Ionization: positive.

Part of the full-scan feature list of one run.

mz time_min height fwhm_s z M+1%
144.979 12.84 1.9e1 4 - -
182.958 12.84 5.4e1 8 - -
491.258 12.84 1.3e1 3 - -
284.903 12.84 1.3e1 5 - -
531.256 12.85 3.7e1 5 - -
115.959 12.85 2.3e1 4 - -
114.010 12.85 1.1e1 6 - -
142.956 12.87 1.0e1 6 - -
154.972 12.88 3.1e1 4 - -
153.959 12.88 1.3e1 4 - -
243.884 12.89 3.5e1 7 - -
223.986 12.89 2.9e1 12 - -
125.964 12.89 2.4e1 5 - -
100.011 12.89 1.5e1 3 - -
166.977 12.89 1.1e1 4 - -
165.983 12.90 2.6e1 3 - -
172.971 12.90 1.3e1 3 - -
429.311 12.90 2.7e1 5 - -
137.965 12.90 2.0e1 4 - -
112.962 12.91 1.5e1 4 - -
178.989 12.91 1.1e1 3 - -
471.253 12.91 1.0e1 3 - -
241.884 12.92 4.1e1 13 - -
137.961 12.92 2.1e1 8 - -
245.878 12.94 1.4e1 8 - -
117.962 12.94 1.3e1 9 - -
101.510 12.94 9.1e0 3 - -
142.986 12.95 1.8e1 6 - -
158.960 12.97 4.6e1 27 - -
509.285 12.97 2.0e1 4 - -
242.886 12.97 1.1e1 2 - -
138.976 12.99 2.4e1 4 - -
140.991 13.00 4.3e1 5 - -
140.950 13.00 2.3e1 4 - -
531.253 13.00 2.0e1 5 - -
149.987 13.01 1.1e1 6 - -
117.956 13.01 1.0e1 6 - -
101.006 13.01 1.5e1 4 - -
338.279 13.01 1.4e1 3 - -
565.201 13.01 9.4e0 4 - -
154.967 13.02 3.6e1 23 - -
101.506 13.02 1.5e1 5 - -
125.958 13.02 1.0e1 5 - -
258.883 13.03 1.5e1 3 - -
108.959 13.04 1.3e1 13 - -
245.877 13.05 1.4e1 5 - -
138.969 13.06 2.1e1 5 - -
140.955 13.06 2.8e1 5 - -
143.959 13.07 6.2e1 27 - -
243.882 13.07 3.2e1 10 - -
113.013 13.07 3.2e1 11 - -
128.951 13.07 2.1e1 6 - -
117.960 13.07 1.6e1 5 - -
115.964 13.08 3.3e1 14 - -
112.515 13.08 3.0e1 45 - -
165.985 13.09 2.6e1 17 - -
100.009 13.09 2.2e1 14 - -
141.959 13.10 6.5e1 11 - -
340.356 13.11 2.9e1 6 - -
101.069 13.12 2.0e1 9 - -
639.399 13.12 9.1e0 3 - -
284.904 13.13 1.4e1 4 - -
101.509 13.13 1.1e1 5 - -
108.955 13.14 9.5e0 7 - -
142.987 13.15 1.8e1 2 - -
141.989 13.16 2.3e1 4 - -
101.505 13.16 1.1e1 4 - -
186.965 13.17 4.4e1 7 - -
115.962 13.17 3.1e1 3 - -
282.908 13.17 1.5e1 7 - -
156.987 13.17 1.0e1 7 - -
140.990 13.17 4.2e1 11 - -
137.956 13.17 1.3e1 7 - -
183.964 13.19 1.3e1 6 - -
114.014 13.19 1.2e1 7 - -
507.339 13.19 1.1e1 2 - -
125.964 13.20 1.8e1 3 - -
140.951 13.21 2.6e1 5 - -
341.261 13.21 1.8e1 3 - -
101.009 13.22 1.3e1 3 - -
241.883 13.23 3.8e1 9 - -
184.983 13.23 6.0e1 25 - -
340.351 13.24 3.0e1 6 - -
125.962 13.25 1.7e1 7 - -
507.321 13.26 1.3e1 4 - -
112.963 13.27 1.3e1 2 - -
101.070 13.28 1.8e1 4 - -
142.988 13.28 1.5e1 3 - -
147.942 13.28 1.0e1 4 - -
155.968 13.28 9.1e0 3 - -
223.986 13.28 3.9e1 7 - -
141.955 13.29 4.6e1 7 - -
165.979 13.29 2.4e1 4 - -
130.964 13.29 1.0e1 6 - -
182.964 13.30 6.1e1 5 - -
140.948 13.30 2.3e1 3 - -
461.254 13.30 1.3e1 4 - -
113.012 13.31 3.1e1 14 - -
186.969 13.32 4.6e1 4 - -
340.349 13.33 3.1e1 7 - -
165.985 13.34 3.4e1 4 - -
284.908 13.34 1.5e1 3 - -
101.072 13.34 1.5e1 4 - -
140.954 13.35 3.0e1 3 - -
101.965 13.35 1.0e1 9 - -
117.955 13.37 1.6e1 10 - -
335.251 13.38 4.8e1 9 - -
144.979 13.38 1.6e1 5 - -
138.969 13.39 1.5e1 6 - -
124.955 13.39 1.1e1 4 - -
108.960 13.39 1.1e1 11 - -
157.084 13.39 2.0e1 7 - -
510.284 13.39 9.1e0 4 - -
491.269 13.40 3.5e1 8 - -
531.267 13.40 2.1e1 5 - -
182.963 13.41 5.7e1 8 - -
158.959 13.41 3.5e1 3 - -
115.965 13.41 3.3e1 4 - -
245.880 13.41 1.6e1 5 - -
224.989 13.41 1.1e1 5 - -
256.915 13.42 1.4e1 4 - -
312.260 13.43 4.7e1 8 - -
223.986 13.43 3.5e1 5 - -
506.249 13.43 2.7e1 6 - -
130.962 13.43 9.9e0 4 - -
335.257 13.44 3.6e1 3 - -
140.952 13.44 2.6e1 3 - -
537.191 13.44 2.5e1 5 - -
335.248 13.45 4.2e1 6 - -
506.241 13.45 3.2e1 5 - -
537.174 13.45 2.0e1 5 - -
186.970 13.45 4.3e1 4 - -
112.517 13.45 2.8e1 6 - -
539.182 13.46 5.7e1 8 - -
483.258 13.46 4.2e1 5 - -
101.067 13.47 1.6e1 9 - -
124.958 13.47 1.0e1 4 - -
448.249 13.48 2.8e1 7 - -
101.505 13.48 1.3e1 19 - -
117.960 13.48 1.2e1 6 - -
340.348 13.49 2.2e1 7 - -
142.985 13.49 1.8e1 4 - -
110.017 13.50 3.0e1 4 - -
270.090 13.50 2.5e1 14 - -
101.008 13.50 1.3e1 11 - -
340.356 13.50 2.1e1 7 - -
607.167 13.50 1.4e1 5 - -
271.089 13.50 1.3e1 8 - -
113.012 13.51 2.7e1 4 - -
965.526 13.51 9.1e0 3 - -
578.182 13.52 2.6e1 4 - -
531.253 13.52 2.1e1 3 - -
141.953 13.53 3.5e1 5 - -
241.885 13.53 3.2e1 4 - -
536.178 13.54 1.6e1 8 - -
112.965 13.54 1.6e1 2 - -
101.965 13.55 1.0e1 4 - -
284.908 13.56 1.6e1 6 - -
291.605 13.56 9.1e0 5 - -
539.182 13.56 4.8e1 6 - -
137.960 13.56 2.2e1 4 - -
186.967 13.57 4.3e1 5 - -
223.982 13.57 3.7e1 4 - -
466.259 13.57 1.7e1 3 - -
425.220 13.57 1.4e1 5 - -
114.009 13.57 1.1e1 8 - -
312.256 13.58 5.2e1 6 - -
302.970 13.58 2.7e1 7 - -
140.951 13.58 2.2e1 9 - -
452.417 13.58 1.1e1 6 - -
223.986 13.59 4.7e1 19 - -
117.957 13.59 1.2e1 6 - -
165.988 13.60 2.3e1 5 - -
594.585 13.60 9.1e0 4 - -
447.242 13.61 6.0e1 5 - -
241.885 13.61 3.3e1 3 - -
290.605 13.61 2.0e1 4 - -
100.954 13.61 1.4e1 10 - -
100.007 13.61 2.4e1 7 - -
540.180 13.61 1.4e1 4 - -
578.168 13.62 2.0e1 5 - -
506.254 13.65 2.4e1 4 - -
125.963 13.65 1.4e1 11 - -
466.240 13.66 1.5e1 3 - -
417.239 13.66 1.0e1 5 - -
447.249 13.67 5.3e1 5 - -
145.955 13.67 3.2e1 11 - -
241.880 13.68 3.6e1 5 - -
112.962 13.69 1.1e1 7 - -
101.502 13.69 9.4e0 5 - -
112.514 13.70 3.4e1 13 - -
178.986 13.70 9.8e0 4 - -
245.881 13.71 2.6e1 5 - -
284.909 13.72 1.2e1 5 - -
101.962 13.73 9.1e0 6 - -
484.260 13.73 9.1e0 4 - -
243.879 13.74 3.5e1 4 - -
115.963 13.74 3.0e1 9 - -
100.011 13.74 2.1e1 9 - -
195.994 13.75 1.1e1 10 - -
140.992 13.76 4.4e1 11 - -
101.006 13.77 1.4e1 4 - -
183.957 13.77 1.0e1 3 - -
113.963 13.78 2.7e1 9 - -
112.513 13.78 2.6e1 4 - -
117.961 13.78 1.4e1 6 - -
562.531 13.78 1.0e1 4 - -
154.964 13.79 2.6e1 10 - -
258.905 13.79 1.6e1 3 - -
140.995 13.80 4.8e1 6 - -
241.884 13.81 3.8e1 6 - -
524.358 13.81 2.3e1 4 - -
114.016 13.81 1.1e1 4 - -
452.428 13.81 1.1e1 5 - -
610.619 13.81 9.1e0 3 - -
141.986 13.83 4.3e1 5 - -
438.418 13.83 1.3e1 4 - -
157.079 13.84 2.2e1 9 - -
117.955 13.84 1.5e1 5 - -
795.513 13.84 1.3e1 9 - -
223.987 13.85 4.3e1 8 - -
144.977 13.85 1.9e1 3 - -
429.310 13.85 1.5e1 5 - -
125.960 13.86 1.2e1 4 - -
606.559 13.86 9.5e0 4 - -
143.065 13.87 1.0e1 6 - -
285.911 13.88 1.0e1 4 - -
548.506 13.89 1.1e1 6 - -
100.953 13.89 9.4e0 11 - -
707.479 13.89 1.4e1 7 - -
385.286 13.90 1.8e1 7 - -
165.985 13.91 2.6e1 3 - -
124.957 13.91 1.0e1 7 - -
478.431 13.91 1.0e1 5 - -
243.878 13.92 4.3e1 5 - -
110.016 13.92 3.1e1 39 - -
141.981 13.93 5.9e1 4 - -
137.961 13.93 1.7e1 10 - -
426.406 13.93 1.1e1 4 - -
178.986 13.93 1.0e1 4 - -
178.990 13.94 1.7e1 6 - -
751.515 13.94 1.3e1 2 - -
568.592 13.94 1.1e1 5 - -
113.963 13.95 3.0e1 16 - -
142.991 13.95 2.3e1 7 - -
576.541 13.95 1.0e1 4 - -
140.992 13.96 5.3e1 3 - -
663.454 13.96 1.9e1 3 - -
100.010 13.97 2.4e1 14 - -
157.082 13.97 1.7e1 5 - -
592.579 13.97 1.2e1 9 - -
115.964 13.98 3.7e1 20 - -
245.873 13.98 2.8e1 9 - -
606.574 13.98 1.4e1 3 - -
145.953 13.99 3.2e1 8 - -
154.966 13.99 2.9e1 4 - -
464.424 13.99 1.0e1 5 - -
243.883 13.99 5.6e1 4 - -
600.405 13.99 3.1e1 4 - -
128.950 13.99 1.1e1 6 - -
101.070 14.00 2.2e1 7 - -
313.903 14.00 1.7e1 5 - -
112.515 14.01 4.6e1 15 - -
101.507 14.01 1.5e1 6 - -
548.512 14.01 1.2e1 5 - -
554.555 14.01 1.1e1 4 - -
165.984 14.02 2.2e1 3 - -
101.503 14.02 1.2e1 9 - -
101.963 14.02 1.0e1 15 - -
478.423 14.03 1.4e1 4 - -
245.878 14.04 3.1e1 8 - -
157.083 14.04 2.4e1 3 - -
487.354 14.05 1.8e1 4 - -
594.588 14.05 1.2e1 5 - -
142.987 14.06 2.4e1 3 - -
552.537 14.06 1.6e1 6 - -
117.961 14.06 1.1e1 3 - -
389.809 14.06 1.0e1 4 - -
485.103 14.08 3.6e1 5 - -
538.512 14.10 2.0e1 5 - -
399.310 14.10 1.7e1 5 - -
137.970 14.10 1.5e1 5 - -
570.444 14.10 1.1e1 4 - -
443.309 14.10 1.8e1 3 - -
138.978 14.10 1.7e1 3 - -
452.410 14.10 1.6e1 6 - -
243.881 14.11 5.5e1 12 - -
223.987 14.12 4.3e1 10 1 24
241.876 14.12 3.8e1 6 - -
113.960 14.12 2.0e1 5 - -
165.982 14.13 2.7e1 2 - -
140.992 14.14 5.4e1 11 - -
580.573 14.14 9.4e0 5 - -
142.986 14.15 2.4e1 5 - -
618.578 14.15 1.6e1 3 - -
604.567 14.15 1.3e1 6 - -
548.521 14.15 1.0e1 3 - -
487.362 14.16 1.8e1 6 - -
178.990 14.16 1.3e1 7 - -
279.229 14.16 6.3e1 5 - -
186.976 14.16 4.4e1 5 - -
140.951 14.16 1.8e1 7 - -
478.426 14.16 1.7e1 6 - -
608.597 14.16 1.3e1 5 - -
157.079 14.17 2.1e1 7 - -
101.072 14.18 2.2e1 13 - -
101.507 14.18 1.2e1 5 - -
223.984 14.20 4.3e1 4 - -
183.964 14.20 1.9e1 4 - -
144.977 14.20 1.8e1 4 - -
101.007 14.20 1.1e1 7 - -
496.474 14.20 1.0e1 4 - -
110.018 14.21 2.5e1 13 - -
634.612 14.21 1.7e1 4 - -
751.510 14.21 9.1e0 4 - -
100.011 14.21 2.7e1 16 - -
158.961 14.21 2.4e1 4 - -
466.418 14.21 2.1e1 4 - -
137.963 14.21 1.8e1 7 - -
552.546 14.21 1.7e1 6 - -
312.258 14.21 1.2e1 4 - -
313.895 14.22 1.3e1 4 - -
508.463 14.22 1.3e1 3 - -
620.575 14.22 1.2e1 5 - -
606.576 14.23 1.5e1 3 - -
476.407 14.23 9.1e0 5 - -
284.916 14.24 2.2e1 3 - -
115.963 14.25 3.0e1 31 - -
580.578 14.25 1.7e1 2 - -
114.013 14.25 1.3e1 4 - -
634.395 14.25 1.2e1 4 - -
506.246 14.27 5.1e1 4 - -
144.980 14.27 1.9e1 16 - -
290.609 14.27 1.8e1 4 - -
538.516 14.27 1.4e1 6 - -
570.467 14.27 1.4e1 6 - -
448.246 14.27 6.4e1 4 - -
576.535 14.27 1.5e1 5 - -
562.532 14.28 1.4e1 3 - -
256.910 14.29 1.4e1 4 - -
733.425 14.29 1.2e1 4 - -
483.268 14.30 3.3e1 4 - -
271.090 14.30 2.5e1 8 - -
618.401 14.30 2.3e1 5 - -
154.964 14.30 2.0e1 4 - -
157.079 14.30 1.8e1 4 - -
100.952 14.30 1.1e1 5 - -
616.405 14.31 4.6e1 5 - -
112.515 14.31 4.1e1 18 - -
102.503 14.31 9.1e0 4 - -
527.225 14.32 3.0e1 8 - -
573.396 14.32 2.5e1 4 - -
101.069 14.32 2.3e1 12 - -
965.511 14.32 2.1e1 4 - -
313.899 14.32 1.7e1 4 - -
534.490 14.32 1.6e1 7 - -
617.407 14.32 5.1e1 7 1 51
243.881 14.32 4.4e1 8 - -
186.975 14.32 3.9e1 16 - -
540.183 14.32 3.6e1 3 - -
987.507 14.32 1.1e1 7 - -
558.488 14.32 1.1e1 4 - -
580.569 14.33 2.5e1 3 - -
548.511 14.33 1.6e1 5 - -
607.171 14.33 1.4e1 4 - -
454.434 14.34 1.5e1 6 - -
602.555 14.34 1.3e1 3 - -
270.093 14.35 6.4e1 8 - -
496.463 14.35 1.9e1 8 - -
608.610 14.35 1.8e1 3 - -
483.262 14.36 2.8e1 6 - -
140.950 14.36 1.6e1 6 - -
520.472 14.36 1.4e1 5 - -
540.189 14.37 3.3e1 10 - -
564.533 14.37 1.7e1 4 - -
290.601 14.38 2.5e1 16 - -
154.975 14.38 2.2e1 4 - -
480.455 14.38 2.1e1 5 - -
137.959 14.38 1.3e1 3 - -
440.414 14.38 1.3e1 4 - -
479.430 14.38 1.2e1 7 - -
442.438 14.38 1.1e1 9 - -
549.516 14.38 1.0e1 5 - -
468.456 14.39 1.8e1 5 - -
539.518 14.39 1.6e1 7 - -
140.989 14.40 4.8e1 6 - -
537.177 14.40 2.9e1 17 1 53
512.502 14.41 1.3e1 4 - -
113.013 14.42 3.9e1 64 - -
524.507 14.42 2.2e1 5 - -
138.974 14.42 2.1e1 6 - -
552.543 14.42 2.0e1 4 - -
114.011 14.42 1.4e1 14 - -
101.961 14.42 1.0e1 6 - -
142.989 14.43 2.5e1 13 - -
154.960 14.43 2.2e1 6 - -
117.956 14.43 1.4e1 6 - -
157.081 14.43 2.4e1 10 - -
504.454 14.43 1.6e1 6 - -
101.007 14.43 1.4e1 7 - -
